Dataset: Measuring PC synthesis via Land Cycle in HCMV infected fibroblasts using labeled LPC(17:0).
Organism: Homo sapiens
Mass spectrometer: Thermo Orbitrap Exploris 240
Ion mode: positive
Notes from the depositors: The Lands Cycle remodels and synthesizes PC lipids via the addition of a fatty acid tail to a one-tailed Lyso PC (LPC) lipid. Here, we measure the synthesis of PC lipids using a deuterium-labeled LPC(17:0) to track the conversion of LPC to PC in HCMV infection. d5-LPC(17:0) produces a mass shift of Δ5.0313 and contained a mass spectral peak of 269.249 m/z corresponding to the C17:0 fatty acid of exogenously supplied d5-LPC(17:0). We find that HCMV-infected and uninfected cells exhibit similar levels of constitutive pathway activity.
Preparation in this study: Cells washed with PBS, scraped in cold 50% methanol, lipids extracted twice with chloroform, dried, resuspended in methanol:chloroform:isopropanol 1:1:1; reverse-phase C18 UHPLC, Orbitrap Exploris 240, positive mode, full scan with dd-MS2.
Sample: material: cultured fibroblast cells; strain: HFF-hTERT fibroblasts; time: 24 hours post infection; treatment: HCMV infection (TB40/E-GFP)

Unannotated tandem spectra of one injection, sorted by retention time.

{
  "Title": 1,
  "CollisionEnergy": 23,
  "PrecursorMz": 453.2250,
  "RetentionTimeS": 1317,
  "peak_mz": [50.060, 109.127, 121.140, 164.879, 250.825, 271.824, 329.896, 394.864, 410.284, 453.225],
  "height": [3, 3, 3, 3, 3, 3, 3, 3, 3, 100]
}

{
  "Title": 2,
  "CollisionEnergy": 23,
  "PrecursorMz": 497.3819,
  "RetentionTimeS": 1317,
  "peak_mz": [80.098, 80.991, 83.881, 102.891, 296.325, 442.348, 497.381],
  "height": [6, 5, 6, 6, 6, 6, 100]
}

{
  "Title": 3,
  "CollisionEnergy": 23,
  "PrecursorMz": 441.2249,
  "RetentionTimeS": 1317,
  "peak_mz": [441.225, 441.293],
  "height": [100, 9]
}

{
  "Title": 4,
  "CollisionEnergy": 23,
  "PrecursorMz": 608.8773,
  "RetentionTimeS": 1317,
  "peak_mz": [133.086, 176.996, 177.112, 200.953, 287.221, 355.069, 365.286, 381.229, 521.660, 591.362],
  "height": [100, 30, 30, 43, 34, 36, 30, 32, 28, 32]
}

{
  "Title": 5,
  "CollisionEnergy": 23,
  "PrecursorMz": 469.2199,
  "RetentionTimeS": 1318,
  "peak_mz": [71.034, 82.883, 282.788, 353.732, 383.205, 469.219],
  "height": [3, 3, 3, 3, 3, 100]
}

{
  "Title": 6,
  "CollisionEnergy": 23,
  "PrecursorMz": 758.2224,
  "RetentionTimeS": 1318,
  "peak_mz": [167.056, 221.084, 239.095, 281.051, 299.062, 355.070, 359.028, 415.037, 429.089, 503.108],
  "height": [12, 14, 21, 37, 100, 46, 55, 47, 70, 61]
}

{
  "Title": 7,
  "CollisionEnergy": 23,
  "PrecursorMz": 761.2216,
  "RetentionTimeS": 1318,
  "peak_mz": [184.073, 226.952, 281.051, 299.062, 300.063, 301.058, 352.899, 430.087, 432.087, 506.106],
  "height": [100, 33, 31, 50, 35, 30, 27, 28, 30, 26]
}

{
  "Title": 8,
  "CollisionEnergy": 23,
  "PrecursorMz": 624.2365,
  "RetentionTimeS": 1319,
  "peak_mz": [181.112, 202.089, 226.952, 239.096, 252.151, 259.807, 369.123, 384.311],
  "height": [58, 100, 88, 70, 50, 59, 60, 49]
}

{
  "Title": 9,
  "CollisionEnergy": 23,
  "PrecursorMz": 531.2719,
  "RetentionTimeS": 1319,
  "peak_mz": [238.006, 474.904, 489.417, 531.272],
  "height": [3, 3, 3, 100]
}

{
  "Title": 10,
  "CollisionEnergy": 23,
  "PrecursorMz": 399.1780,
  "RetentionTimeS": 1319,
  "peak_mz": [134.117, 399.177],
  "height": [1, 100]
}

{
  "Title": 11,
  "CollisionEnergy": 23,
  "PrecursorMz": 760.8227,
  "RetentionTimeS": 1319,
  "peak_mz": [184.073, 281.051, 299.062, 300.063, 301.059, 355.070, 357.067, 417.034, 431.088, 505.105],
  "height": [73, 35, 100, 53, 59, 42, 43, 50, 56, 79]
}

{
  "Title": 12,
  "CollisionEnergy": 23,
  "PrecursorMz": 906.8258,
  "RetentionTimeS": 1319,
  "peak_mz": [129.872, 158.964, 226.951, 299.062, 355.070, 362.926, 429.090, 430.914, 498.901, 603.990],
  "height": [10, 15, 68, 11, 24, 69, 19, 100, 21, 10]
}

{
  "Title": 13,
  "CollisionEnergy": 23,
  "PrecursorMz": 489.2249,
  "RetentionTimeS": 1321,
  "peak_mz": [90.071, 241.096, 418.995, 462.488, 489.225],
  "height": [1, 1, 2, 1, 100]
}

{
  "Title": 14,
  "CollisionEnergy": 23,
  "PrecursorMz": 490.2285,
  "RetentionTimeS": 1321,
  "peak_mz": [209.104, 244.256, 402.935, 490.228],
  "height": [3, 3, 3, 100]
}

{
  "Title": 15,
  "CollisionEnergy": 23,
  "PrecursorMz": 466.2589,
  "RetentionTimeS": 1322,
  "peak_mz": [206.967, 247.201, 250.911, 253.304, 266.106],
  "height": [100, 93, 90, 92, 87]
}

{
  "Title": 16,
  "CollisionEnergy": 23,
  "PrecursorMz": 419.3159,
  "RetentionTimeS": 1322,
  "peak_mz": [104.116, 150.953, 199.851, 199.962, 390.837],
  "height": [90, 89, 100, 93, 91]
}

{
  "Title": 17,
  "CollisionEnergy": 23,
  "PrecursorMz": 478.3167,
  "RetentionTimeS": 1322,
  "peak_mz": [59.914, 235.835, 290.922, 421.385, 444.883],
  "height": [100, 83, 75, 73, 90]
}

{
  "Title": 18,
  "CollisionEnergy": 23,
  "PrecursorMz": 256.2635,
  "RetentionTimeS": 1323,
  "peak_mz": [256.046, 256.186, 256.263],
  "height": [1, 1, 100]
}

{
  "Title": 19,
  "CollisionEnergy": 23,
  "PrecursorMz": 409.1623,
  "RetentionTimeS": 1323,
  "peak_mz": [50.071, 106.912, 137.079, 330.329, 379.043, 409.162],
  "height": [5, 4, 4, 4, 4, 100]
}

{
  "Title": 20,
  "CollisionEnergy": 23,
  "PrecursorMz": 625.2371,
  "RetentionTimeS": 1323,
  "peak_mz": [65.941, 216.880, 274.030, 439.112],
  "height": [100, 88, 84, 99]
}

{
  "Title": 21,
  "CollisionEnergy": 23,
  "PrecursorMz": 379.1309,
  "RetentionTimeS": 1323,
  "peak_mz": [66.068, 107.989, 133.086, 376.123],
  "height": [83, 89, 100, 88]
}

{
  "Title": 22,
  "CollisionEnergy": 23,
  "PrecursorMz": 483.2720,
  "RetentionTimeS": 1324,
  "peak_mz": [64.903, 73.051, 87.959, 202.066, 203.059, 327.385, 387.729, 483.272],
  "height": [2, 2, 2, 4, 2, 2, 2, 100]
}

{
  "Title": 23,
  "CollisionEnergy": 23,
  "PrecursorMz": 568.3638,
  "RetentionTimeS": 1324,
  "peak_mz": [71.127, 72.026, 86.390, 92.886, 153.316, 202.066, 310.586],
  "height": [47, 46, 42, 43, 44, 100, 40]
}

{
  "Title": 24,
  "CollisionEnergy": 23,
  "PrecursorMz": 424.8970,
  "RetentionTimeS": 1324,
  "peak_mz": [107.935, 137.160, 288.921, 324.267],
  "height": [43, 48, 100, 47]
}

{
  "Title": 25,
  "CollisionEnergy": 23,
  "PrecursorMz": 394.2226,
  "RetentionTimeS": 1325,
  "peak_mz": [90.126, 214.817, 264.764, 266.231],
  "height": [100, 100, 90, 99]
}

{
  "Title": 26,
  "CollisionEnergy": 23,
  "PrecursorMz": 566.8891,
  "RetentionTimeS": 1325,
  "peak_mz": [226.952, 266.271, 304.705, 316.380],
  "height": [100, 41, 43, 41]
}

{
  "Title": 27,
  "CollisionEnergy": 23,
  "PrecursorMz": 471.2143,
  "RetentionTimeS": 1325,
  "peak_mz": [67.013, 78.016, 104.976, 471.214],
  "height": [4, 4, 4, 100]
}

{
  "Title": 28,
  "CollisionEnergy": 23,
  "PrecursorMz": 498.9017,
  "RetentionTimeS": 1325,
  "peak_mz": [105.041, 123.015, 133.086, 202.089, 226.952, 419.899, 423.047, 457.391, 475.399, 481.374],
  "height": [18, 20, 28, 29, 39, 18, 19, 20, 100, 29]
}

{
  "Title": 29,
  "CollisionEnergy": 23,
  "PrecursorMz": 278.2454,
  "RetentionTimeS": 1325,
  "peak_mz": [51.028, 60.943, 103.946, 110.021, 125.100, 278.245],
  "height": [10, 11, 11, 10, 11, 100]
}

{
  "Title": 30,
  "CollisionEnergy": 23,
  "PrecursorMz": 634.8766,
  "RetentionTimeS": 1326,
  "peak_mz": [115.099, 116.071, 130.076, 226.951, 253.877],
  "height": [36, 47, 38, 100, 34]
}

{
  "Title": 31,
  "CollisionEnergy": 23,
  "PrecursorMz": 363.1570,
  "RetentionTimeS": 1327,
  "peak_mz": [59.007, 90.977, 158.964, 363.156],
  "height": [4, 5, 5, 100]
}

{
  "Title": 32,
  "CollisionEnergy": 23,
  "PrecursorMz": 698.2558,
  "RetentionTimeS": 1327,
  "peak_mz": [105.110, 133.022, 284.899, 316.393, 323.925, 371.993, 505.822, 579.536, 601.516],
  "height": [43, 48, 51, 46, 42, 53, 46, 86, 100]
}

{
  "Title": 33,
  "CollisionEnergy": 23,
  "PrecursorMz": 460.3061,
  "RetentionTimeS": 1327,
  "peak_mz": [62.391, 63.134, 65.600, 99.385, 116.422, 130.272, 137.770, 206.977, 220.400, 285.241],
  "height": [88, 96, 89, 98, 98, 100, 100, 92, 86, 95]
}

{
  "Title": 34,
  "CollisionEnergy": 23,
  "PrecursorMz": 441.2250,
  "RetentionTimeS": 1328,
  "peak_mz": [147.840, 441.224],
  "height": [1, 100]
}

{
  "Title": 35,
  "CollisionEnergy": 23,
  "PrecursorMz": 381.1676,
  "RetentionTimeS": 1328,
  "peak_mz": [52.962, 225.155, 368.361, 381.167],
  "height": [1, 1, 1, 100]
}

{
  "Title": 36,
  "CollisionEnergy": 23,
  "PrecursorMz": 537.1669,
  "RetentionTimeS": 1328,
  "peak_mz": [154.111, 208.067, 299.061, 300.063],
  "height": [56, 54, 91, 100]
}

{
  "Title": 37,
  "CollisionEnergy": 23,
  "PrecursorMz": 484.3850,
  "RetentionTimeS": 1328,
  "peak_mz": [62.894, 96.907, 133.086, 160.191, 219.765, 467.357],
  "height": [43, 39, 100, 46, 54, 60]
}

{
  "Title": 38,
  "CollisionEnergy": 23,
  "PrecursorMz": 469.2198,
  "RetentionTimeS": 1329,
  "peak_mz": [306.277, 326.375, 459.352, 469.219],
  "height": [6, 6, 6, 100]
}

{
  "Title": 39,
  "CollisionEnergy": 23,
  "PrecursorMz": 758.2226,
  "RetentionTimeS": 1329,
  "peak_mz": [149.045, 221.085, 239.094, 281.051, 299.062, 355.070, 359.029, 415.037, 429.088, 503.108],
  "height": [13, 15, 20, 30, 100, 43, 37, 34, 58, 59]
}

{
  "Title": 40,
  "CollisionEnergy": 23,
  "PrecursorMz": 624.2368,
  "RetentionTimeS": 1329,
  "peak_mz": [77.935, 96.867, 122.956, 168.125, 308.354, 508.083, 609.192],
  "height": [99, 82, 100, 90, 98, 96, 96]
}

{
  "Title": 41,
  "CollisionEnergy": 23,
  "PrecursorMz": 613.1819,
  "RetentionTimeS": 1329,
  "peak_mz": [218.915, 247.898, 314.107, 355.070, 356.070, 357.066, 358.067, 390.243, 568.895],
  "height": [54, 58, 57, 58, 100, 91, 62, 50, 53]
}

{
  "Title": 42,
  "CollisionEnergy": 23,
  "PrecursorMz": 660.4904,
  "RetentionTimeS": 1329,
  "peak_mz": [110.129, 115.108, 133.086, 261.987, 523.167, 529.536],
  "height": [52, 48, 100, 65, 50, 58]
}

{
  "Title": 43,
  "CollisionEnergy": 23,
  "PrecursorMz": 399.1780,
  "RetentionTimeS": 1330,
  "peak_mz": [116.107, 134.118, 380.352, 399.178],
  "height": [1, 1, 1, 100]
}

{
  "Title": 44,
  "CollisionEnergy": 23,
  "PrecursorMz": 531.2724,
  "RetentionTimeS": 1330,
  "peak_mz": [91.066, 106.953, 182.215, 187.788, 356.039, 475.399, 531.272],
  "height": [7, 8, 7, 8, 7, 8, 100]
}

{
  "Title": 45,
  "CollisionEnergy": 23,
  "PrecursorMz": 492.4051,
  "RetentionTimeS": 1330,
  "peak_mz": [68.067, 333.267, 357.979, 430.934],
  "height": [85, 100, 80, 88]
}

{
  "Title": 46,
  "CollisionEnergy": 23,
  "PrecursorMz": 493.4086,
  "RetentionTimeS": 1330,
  "peak_mz": [93.024, 93.041, 112.917, 135.080, 145.104, 209.117],
  "height": [62, 80, 67, 78, 67, 100]
}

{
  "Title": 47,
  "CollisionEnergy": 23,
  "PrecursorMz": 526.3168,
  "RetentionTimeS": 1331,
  "peak_mz": [57.440, 63.371, 102.234, 111.266, 112.110, 137.518, 327.202],
  "height": [53, 59, 54, 51, 54, 54, 100]
}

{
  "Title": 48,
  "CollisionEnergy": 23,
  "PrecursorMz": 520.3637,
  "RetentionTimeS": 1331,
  "peak_mz": [55.511, 55.769, 61.745, 62.581, 65.156, 84.053, 321.789, 428.347],
  "height": [87, 76, 77, 92, 100, 79, 90, 77]
}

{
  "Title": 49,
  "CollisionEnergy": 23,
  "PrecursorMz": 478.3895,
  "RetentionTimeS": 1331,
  "peak_mz": [59.974, 60.021, 70.029, 170.944, 182.008, 202.066, 310.871, 446.896],
  "height": [53, 52, 64, 72, 72, 100, 55, 55]
}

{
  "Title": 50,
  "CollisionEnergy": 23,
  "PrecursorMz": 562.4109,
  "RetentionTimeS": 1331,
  "peak_mz": [64.054, 100.981, 234.090, 321.382, 337.896, 430.839, 495.138],
  "height": [63, 67, 77, 75, 76, 71, 100]
}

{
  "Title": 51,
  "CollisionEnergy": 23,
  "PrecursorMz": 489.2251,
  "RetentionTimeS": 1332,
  "peak_mz": [82.954, 130.925, 293.731, 307.898, 400.985, 417.161, 418.997, 422.493, 424.986, 489.225],
  "height": [2, 2, 2, 2, 2, 2, 2, 2, 2, 100]
}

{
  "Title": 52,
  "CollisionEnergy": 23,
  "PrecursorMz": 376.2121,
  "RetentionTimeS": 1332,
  "peak_mz": [73.055, 80.986, 133.988, 292.037, 306.380, 376.211],
  "height": [17, 15, 17, 19, 18, 100]
}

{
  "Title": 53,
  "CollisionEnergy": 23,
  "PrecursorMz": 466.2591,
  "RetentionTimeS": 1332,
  "peak_mz": [56.182, 57.592, 121.812, 123.525, 147.820, 152.212, 157.265, 168.670, 226.587, 242.201],
  "height": [87, 77, 77, 100, 76, 74, 82, 84, 81, 73]
}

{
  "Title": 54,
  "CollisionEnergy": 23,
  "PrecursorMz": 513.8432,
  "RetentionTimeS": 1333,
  "peak_mz": [161.166, 185.892, 243.305, 285.740, 504.697],
  "height": [100, 98, 95, 83, 90]
}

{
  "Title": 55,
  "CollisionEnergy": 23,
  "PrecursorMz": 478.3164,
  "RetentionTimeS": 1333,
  "peak_mz": [51.167, 58.521, 83.125, 91.746, 117.798, 126.450, 166.259, 166.939, 289.769, 324.588],
  "height": [81, 83, 90, 85, 78, 92, 85, 99, 81, 100]
}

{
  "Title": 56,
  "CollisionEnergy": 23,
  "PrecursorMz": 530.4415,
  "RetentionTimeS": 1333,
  "peak_mz": [168.935, 213.241, 330.760, 383.947],
  "height": [79, 77, 100, 85]
}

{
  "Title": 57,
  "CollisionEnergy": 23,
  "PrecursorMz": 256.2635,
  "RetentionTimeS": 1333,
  "peak_mz": [256.184, 256.263],
  "height": [1, 100]
}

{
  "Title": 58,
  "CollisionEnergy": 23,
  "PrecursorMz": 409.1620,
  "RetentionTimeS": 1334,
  "peak_mz": [50.284, 50.621, 60.047, 122.825, 159.664, 196.066, 201.734, 409.162],
  "height": [7, 7, 8, 8, 8, 9, 9, 100]
}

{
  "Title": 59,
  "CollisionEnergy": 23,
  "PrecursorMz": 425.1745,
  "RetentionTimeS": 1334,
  "peak_mz": [141.015, 164.049, 425.175],
  "height": [13, 13, 100]
}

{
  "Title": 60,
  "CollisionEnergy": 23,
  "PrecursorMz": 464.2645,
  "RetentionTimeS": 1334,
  "peak_mz": [60.430, 63.998, 72.146, 81.348, 84.261, 87.353, 247.611, 296.415],
  "height": [100, 93, 87, 95, 85, 83, 97, 94]
}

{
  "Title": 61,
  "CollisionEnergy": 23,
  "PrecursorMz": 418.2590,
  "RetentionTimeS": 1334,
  "peak_mz": [104.114, 181.097, 248.984, 361.850],
  "height": [100, 77, 80, 84]
}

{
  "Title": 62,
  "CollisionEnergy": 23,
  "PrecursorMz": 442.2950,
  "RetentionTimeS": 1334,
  "peak_mz": [56.988, 61.054, 63.921, 111.043, 300.715, 442.300],
  "height": [51, 61, 51, 53, 56, 100]
}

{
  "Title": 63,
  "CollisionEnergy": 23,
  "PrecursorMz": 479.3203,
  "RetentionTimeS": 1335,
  "peak_mz": [80.907, 139.039, 139.118, 171.842, 335.658, 416.997],
  "height": [85, 100, 95, 90, 91, 98]
}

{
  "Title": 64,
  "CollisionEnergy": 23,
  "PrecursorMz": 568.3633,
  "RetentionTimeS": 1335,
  "peak_mz": [95.998, 96.858, 178.899, 181.835, 188.848, 260.886, 368.955, 399.666, 484.656],
  "height": [80, 81, 86, 82, 83, 74, 85, 100, 89]
}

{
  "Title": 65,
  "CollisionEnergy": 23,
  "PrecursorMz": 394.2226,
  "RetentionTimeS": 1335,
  "peak_mz": [59.895, 78.915, 189.034, 205.024],
  "height": [100, 92, 92, 99]
}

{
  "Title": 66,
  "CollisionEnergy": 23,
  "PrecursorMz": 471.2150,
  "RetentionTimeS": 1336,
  "peak_mz": [79.052, 92.062, 104.077, 149.170, 272.887, 318.906, 358.366, 471.215],
  "height": [6, 6, 8, 7, 6, 6, 6, 100]
}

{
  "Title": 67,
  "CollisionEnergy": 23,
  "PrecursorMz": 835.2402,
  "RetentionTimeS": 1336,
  "peak_mz": [87.983, 127.111, 202.089, 237.066, 357.067, 358.070, 434.936, 747.490, 748.494, 769.038],
  "height": [34, 34, 56, 28, 49, 37, 30, 100, 86, 32]
}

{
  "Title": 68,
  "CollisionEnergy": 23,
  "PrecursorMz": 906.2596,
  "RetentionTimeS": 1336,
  "peak_mz": [102.882, 202.089, 245.909, 355.071, 355.911, 424.502, 429.090, 547.199],
  "height": [36, 68, 36, 67, 37, 41, 100, 40]
}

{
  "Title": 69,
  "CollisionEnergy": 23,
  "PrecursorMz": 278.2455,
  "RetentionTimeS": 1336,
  "peak_mz": [64.988, 94.919, 136.092, 143.131, 151.891, 196.812, 197.006, 202.066, 268.928, 278.245],
  "height": [36, 36, 30, 39, 38, 35, 34, 56, 30, 100]
}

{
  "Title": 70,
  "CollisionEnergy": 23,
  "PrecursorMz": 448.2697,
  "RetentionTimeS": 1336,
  "peak_mz": [63.916, 73.058, 168.971, 309.958, 430.151],
  "height": [63, 71, 76, 82, 100]
}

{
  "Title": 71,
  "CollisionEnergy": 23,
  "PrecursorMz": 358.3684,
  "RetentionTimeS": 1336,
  "peak_mz": [55.185, 56.095, 63.374, 64.374, 67.929, 71.427, 77.726, 133.411, 170.125, 358.368],
  "height": [14, 14, 14, 12, 14, 13, 15, 12, 12, 100]
}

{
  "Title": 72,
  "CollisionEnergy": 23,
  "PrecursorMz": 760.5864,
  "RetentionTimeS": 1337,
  "peak_mz": [184.073, 281.051, 299.062, 300.063, 301.060, 355.071, 359.029, 417.037, 431.087, 505.106],
  "height": [100, 31, 91, 49, 43, 53, 31, 31, 34, 47]
}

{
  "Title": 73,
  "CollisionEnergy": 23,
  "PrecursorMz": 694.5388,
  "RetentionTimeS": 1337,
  "peak_mz": [151.997, 304.983, 393.043, 407.385, 515.281, 552.892],
  "height": [82, 78, 92, 84, 100, 93]
}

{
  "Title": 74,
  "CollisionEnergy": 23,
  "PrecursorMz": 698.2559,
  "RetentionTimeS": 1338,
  "peak_mz": [106.975, 129.172, 221.085, 239.096, 282.903, 295.104, 369.123, 404.114, 479.841, 480.166],
  "height": [30, 34, 55, 53, 34, 100, 50, 31, 31, 35]
}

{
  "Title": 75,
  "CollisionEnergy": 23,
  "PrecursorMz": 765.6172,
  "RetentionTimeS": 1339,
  "peak_mz": [184.073, 765.617],
  "height": [100, 23]
}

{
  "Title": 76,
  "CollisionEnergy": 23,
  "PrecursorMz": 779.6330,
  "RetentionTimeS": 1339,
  "peak_mz": [182.812, 184.073, 186.011, 306.851, 312.237, 390.448, 645.978, 697.142, 713.212, 779.634],
  "height": [11, 100, 11, 12, 13, 14, 12, 12, 12, 26]
}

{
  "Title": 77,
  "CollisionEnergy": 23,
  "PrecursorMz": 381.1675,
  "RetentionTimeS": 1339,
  "peak_mz": [170.135, 205.232, 228.903, 240.033, 381.167],
  "height": [2, 2, 2, 3, 100]
}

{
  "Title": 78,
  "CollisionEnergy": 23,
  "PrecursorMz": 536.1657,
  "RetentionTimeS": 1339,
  "peak_mz": [80.107, 281.051, 283.730, 299.061, 348.786, 370.162, 395.690, 415.037, 426.846, 503.107],
  "height": [28, 28, 29, 100, 28, 30, 37, 52, 29, 82]
}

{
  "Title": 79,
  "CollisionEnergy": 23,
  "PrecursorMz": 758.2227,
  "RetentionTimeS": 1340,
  "peak_mz": [184.073, 221.085, 239.095, 281.051, 299.062, 355.070, 359.028, 415.036, 429.088, 503.107],
  "height": [100, 8, 9, 14, 52, 22, 21, 21, 28, 28]
}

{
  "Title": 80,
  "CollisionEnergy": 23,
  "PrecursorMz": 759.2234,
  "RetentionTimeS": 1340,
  "peak_mz": [184.073, 281.051, 299.062, 300.062, 356.070, 415.037, 416.037, 429.088, 430.090, 504.109],
  "height": [100, 15, 45, 20, 15, 14, 17, 20, 24, 20]
}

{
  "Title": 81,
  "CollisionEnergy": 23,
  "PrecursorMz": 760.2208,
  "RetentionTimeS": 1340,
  "peak_mz": [184.073, 299.062],
  "height": [100, 4]
}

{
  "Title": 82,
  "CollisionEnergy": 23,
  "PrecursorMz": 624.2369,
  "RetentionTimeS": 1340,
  "peak_mz": [80.934, 158.912, 295.104, 477.798, 615.084],
  "height": [69, 83, 100, 67, 77]
}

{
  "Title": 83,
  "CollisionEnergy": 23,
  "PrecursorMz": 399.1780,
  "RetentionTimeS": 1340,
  "peak_mz": [54.986, 58.021, 90.976, 97.073, 116.107, 134.117, 208.837, 210.093, 399.178],
  "height": [1, 1, 1, 1, 1, 1, 1, 1, 100]
}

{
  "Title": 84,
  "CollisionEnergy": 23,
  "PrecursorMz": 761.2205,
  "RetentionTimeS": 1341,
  "peak_mz": [184.073, 185.077],
  "height": [100, 4]
}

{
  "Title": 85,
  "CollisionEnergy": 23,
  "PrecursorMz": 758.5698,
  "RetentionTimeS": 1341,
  "peak_mz": [184.073, 239.095, 281.052, 299.062, 355.070, 359.028, 415.036, 429.089, 503.107, 758.571],
  "height": [100, 15, 17, 65, 30, 22, 21, 34, 28, 22]
}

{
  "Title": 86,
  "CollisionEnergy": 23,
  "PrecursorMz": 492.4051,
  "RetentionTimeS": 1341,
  "peak_mz": [58.273, 59.056, 69.960, 81.361, 136.380, 310.582, 322.584, 424.836],
  "height": [100, 90, 90, 81, 98, 86, 90, 89]
}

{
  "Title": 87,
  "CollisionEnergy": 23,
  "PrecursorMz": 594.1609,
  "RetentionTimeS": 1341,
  "peak_mz": [118.894, 173.845, 225.275, 226.947, 315.918, 319.025, 534.995, 577.133],
  "height": [19, 19, 17, 17, 16, 18, 19, 100]
}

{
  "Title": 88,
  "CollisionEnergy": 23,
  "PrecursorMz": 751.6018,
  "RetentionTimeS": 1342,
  "peak_mz": [88.978, 184.073, 751.598],
  "height": [5, 100, 23]
}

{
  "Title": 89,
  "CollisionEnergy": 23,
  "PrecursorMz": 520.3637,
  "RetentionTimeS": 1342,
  "peak_mz": [108.106, 264.268, 281.004, 427.902, 465.989, 490.660],
  "height": [51, 100, 55, 59, 48, 68]
}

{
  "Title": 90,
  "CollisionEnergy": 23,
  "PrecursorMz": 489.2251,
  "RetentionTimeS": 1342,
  "peak_mz": [77.914, 87.000, 208.797, 215.974, 261.967, 311.358, 456.790, 464.952, 489.224],
  "height": [3, 3, 3, 3, 3, 3, 3, 3, 100]
}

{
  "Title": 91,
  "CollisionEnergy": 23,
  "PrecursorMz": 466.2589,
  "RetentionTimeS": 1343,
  "peak_mz": [106.859, 109.908, 196.198, 202.066, 299.246, 308.278],
  "height": [53, 47, 47, 100, 55, 50]
}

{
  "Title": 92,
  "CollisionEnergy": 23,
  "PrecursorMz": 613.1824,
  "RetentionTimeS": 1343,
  "peak_mz": [170.831, 211.089, 309.951, 355.069, 356.072, 357.067, 358.068, 450.199, 469.457],
  "height": [31, 31, 38, 44, 50, 100, 73, 28, 30]
}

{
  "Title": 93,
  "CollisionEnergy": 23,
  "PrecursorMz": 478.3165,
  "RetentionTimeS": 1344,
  "peak_mz": [140.830, 145.137, 171.940, 264.183, 342.180, 444.544],
  "height": [82, 70, 82, 74, 85, 100]
}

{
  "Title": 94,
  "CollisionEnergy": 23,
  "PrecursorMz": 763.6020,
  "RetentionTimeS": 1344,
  "peak_mz": [103.010, 175.128, 184.073, 185.077, 202.089, 357.281, 578.524, 642.385, 671.611, 763.606],
  "height": [9, 9, 100, 17, 17, 8, 23, 10, 9, 32]
}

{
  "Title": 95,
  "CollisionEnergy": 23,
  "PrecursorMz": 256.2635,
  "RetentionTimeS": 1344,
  "peak_mz": [256.045, 256.263],
  "height": [1, 100]
}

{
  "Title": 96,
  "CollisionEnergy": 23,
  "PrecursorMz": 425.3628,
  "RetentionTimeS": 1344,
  "peak_mz": [56.006, 101.003, 155.143, 351.307, 381.270, 425.362],
  "height": [14, 11, 12, 12, 11, 100]
}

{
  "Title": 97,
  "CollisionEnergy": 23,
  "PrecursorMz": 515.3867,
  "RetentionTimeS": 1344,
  "peak_mz": [61.908, 94.025, 104.107, 138.993, 151.132, 184.074, 368.390, 462.041, 515.386],
  "height": [13, 14, 30, 14, 14, 40, 14, 14, 100]
}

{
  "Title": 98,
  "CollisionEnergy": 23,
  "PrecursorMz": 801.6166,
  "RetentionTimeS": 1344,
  "peak_mz": [88.978, 120.004, 184.073, 202.066, 251.994, 290.039, 659.361, 731.466, 742.545, 801.614],
  "height": [15, 16, 100, 21, 15, 15, 14, 13, 15, 39]
}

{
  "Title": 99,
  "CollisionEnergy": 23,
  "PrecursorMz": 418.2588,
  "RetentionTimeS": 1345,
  "peak_mz": [123.049, 159.851, 205.199, 323.324, 351.968, 405.418, 415.822],
  "height": [81, 93, 100, 77, 82, 91, 100]
}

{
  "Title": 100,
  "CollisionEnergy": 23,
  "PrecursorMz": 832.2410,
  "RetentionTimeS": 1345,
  "peak_mz": [88.978, 92.878, 97.060, 202.089, 239.096, 281.051, 299.062, 355.070, 356.070, 567.892],
  "height": [19, 19, 18, 32, 21, 24, 25, 100, 61, 18]
}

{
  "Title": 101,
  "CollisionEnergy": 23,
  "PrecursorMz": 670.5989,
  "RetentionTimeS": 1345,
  "peak_mz": [79.062, 98.053, 123.152, 141.992, 202.066, 202.089, 342.417, 408.307, 636.801],
  "height": [51, 54, 53, 49, 73, 100, 59, 52, 51]
}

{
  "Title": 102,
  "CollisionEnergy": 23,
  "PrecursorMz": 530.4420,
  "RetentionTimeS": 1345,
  "peak_mz": [108.955, 130.056, 174.825, 252.165, 362.319, 380.458, 430.837],
  "height": [90, 94, 89, 100, 93, 94, 98]
}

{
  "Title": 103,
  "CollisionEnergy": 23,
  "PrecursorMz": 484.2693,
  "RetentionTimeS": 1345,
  "peak_mz": [79.048, 123.148, 181.948, 227.259, 484.275],
  "height": [17, 19, 19, 24, 100]
}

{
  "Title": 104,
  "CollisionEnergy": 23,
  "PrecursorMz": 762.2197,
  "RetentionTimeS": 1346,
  "peak_mz": [184.073, 185.077, 577.519],
  "height": [100, 9, 8]
}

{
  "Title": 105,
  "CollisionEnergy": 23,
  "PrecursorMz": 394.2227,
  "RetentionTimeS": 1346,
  "peak_mz": [50.012, 57.951, 132.898],
  "height": [84, 96, 100]
}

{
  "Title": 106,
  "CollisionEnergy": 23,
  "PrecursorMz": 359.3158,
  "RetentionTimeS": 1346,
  "peak_mz": [56.931, 56.994, 140.996, 184.910, 236.751, 271.783],
  "height": [94, 89, 100, 76, 85, 78]
}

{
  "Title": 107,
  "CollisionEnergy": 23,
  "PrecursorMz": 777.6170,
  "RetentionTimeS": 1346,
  "peak_mz": [132.020, 134.920, 164.921, 184.073, 202.066, 271.143, 592.538, 597.502, 777.613],
  "height": [15, 14, 17, 100, 23, 13, 23, 13, 35]
}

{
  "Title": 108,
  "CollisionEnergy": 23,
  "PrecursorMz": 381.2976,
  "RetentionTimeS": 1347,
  "peak_mz": [65.088, 158.075, 381.297],
  "height": [16, 12, 100]
}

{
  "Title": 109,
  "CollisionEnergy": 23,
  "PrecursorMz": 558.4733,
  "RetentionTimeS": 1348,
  "peak_mz": [132.132, 132.957, 190.166, 255.223, 289.122, 299.300, 319.854, 475.498, 501.223, 537.116],
  "height": [90, 75, 85, 94, 100, 74, 84, 75, 83, 75]
}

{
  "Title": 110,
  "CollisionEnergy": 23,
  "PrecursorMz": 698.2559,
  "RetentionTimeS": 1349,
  "peak_mz": [88.978, 132.086, 188.102, 221.085, 239.095, 295.103, 369.121],
  "height": [54, 39, 44, 57, 81, 80, 100]
}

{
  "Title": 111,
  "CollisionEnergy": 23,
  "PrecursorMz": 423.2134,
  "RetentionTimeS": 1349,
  "peak_mz": [91.895, 162.904, 192.838, 423.214],
  "height": [5, 5, 5, 100]
}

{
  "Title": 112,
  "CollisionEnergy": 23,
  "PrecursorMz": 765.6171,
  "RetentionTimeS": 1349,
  "peak_mz": [164.921, 184.073, 202.089, 512.795, 765.618],
  "height": [6, 100, 6, 4, 29]
}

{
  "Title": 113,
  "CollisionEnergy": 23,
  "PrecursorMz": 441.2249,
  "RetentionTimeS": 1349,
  "peak_mz": [51.920, 71.922, 183.164, 422.384, 441.225],
  "height": [2, 2, 2, 2, 100]
}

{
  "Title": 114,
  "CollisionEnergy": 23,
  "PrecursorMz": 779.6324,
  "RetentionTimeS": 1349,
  "peak_mz": [88.978, 184.073, 202.089, 278.041, 316.036, 691.722, 779.631],
  "height": [8, 100, 16, 8, 8, 10, 29]
}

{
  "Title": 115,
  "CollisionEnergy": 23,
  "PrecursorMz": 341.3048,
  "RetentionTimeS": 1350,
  "peak_mz": [51.020, 83.895, 125.082, 147.140, 173.096, 202.066, 267.971, 329.678, 341.305],
  "height": [15, 17, 18, 16, 52, 26, 20, 17, 100]
}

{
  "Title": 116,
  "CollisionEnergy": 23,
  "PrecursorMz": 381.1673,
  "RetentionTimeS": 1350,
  "peak_mz": [108.126, 119.042, 181.055, 183.044, 194.156, 381.167],
  "height": [3, 3, 3, 3, 3, 100]
}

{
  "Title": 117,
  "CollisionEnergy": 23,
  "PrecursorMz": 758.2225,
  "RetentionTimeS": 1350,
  "peak_mz": [184.073, 221.085, 239.095, 281.051, 299.062, 355.069, 359.028, 415.037, 429.089, 503.107],
  "height": [26, 15, 22, 30, 100, 35, 33, 35, 60, 63]
}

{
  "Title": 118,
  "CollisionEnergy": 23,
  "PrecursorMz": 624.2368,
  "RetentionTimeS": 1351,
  "peak_mz": [122.944, 242.807, 273.263, 295.103, 299.063, 322.858, 539.562],
  "height": [82, 85, 80, 98, 92, 100, 79]
}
